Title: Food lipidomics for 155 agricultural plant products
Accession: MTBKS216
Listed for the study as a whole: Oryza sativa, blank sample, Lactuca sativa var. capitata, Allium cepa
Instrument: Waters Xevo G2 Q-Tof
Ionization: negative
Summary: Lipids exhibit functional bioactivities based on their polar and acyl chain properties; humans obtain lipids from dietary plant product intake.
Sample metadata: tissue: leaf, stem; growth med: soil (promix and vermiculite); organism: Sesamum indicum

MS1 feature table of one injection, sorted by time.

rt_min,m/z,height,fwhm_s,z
2.87,157.052,1.5e2,2,-
2.88,255.822,2.8e2,2,-
2.88,998.570,2.7e2,2,-
2.88,257.824,2.6e2,1,-
2.88,789.508,1.8e2,2,-
2.88,664.446,5.9e2,1,-
2.88,944.589,3.1e2,2,-
2.88,886.552,2.6e2,7,-
2.88,355.152,4.1e2,1,-
2.88,125.032,1.5e2,6,-
2.89,816.301,6.4e2,1,-
2.89,320.718,3.6e2,4,-
2.89,842.535,2.2e2,3,-
2.89,162.842,1.8e2,3,-
2.89,101.935,1.8e2,4,-
2.89,1423.723,1.7e2,5,-
2.89,342.271,6.0e2,6,-
2.89,607.324,3.6e2,5,-
2.89,148.048,2.9e2,2,-
2.89,130.040,1.8e2,5,-
2.90,1285.620,2.3e2,4,-
2.90,1227.635,2.2e2,5,-
2.90,683.374,2.2e2,5,-
2.90,612.344,2.2e2,3,-
2.90,749.215,2.1e2,5,-
2.90,772.291,1.5e2,4,-
2.92,841.546,5.6e2,5,-
2.92,715.214,4.2e2,6,-
2.92,822.535,2.5e2,4,-
2.93,862.547,4.1e2,4,-
2.93,832.494,3.0e2,8,-
2.93,322.709,2.8e2,7,-
2.93,759.487,1.3e2,4,-
2.95,1377.866,6.5e2,6,-
2.95,733.189,6.3e2,7,-
2.95,1226.625,3.8e2,5,-
2.95,324.710,2.0e2,5,-
2.96,887.495,5.4e2,3,-
2.96,320.713,5.1e2,5,-
2.96,717.268,4.8e2,5,-
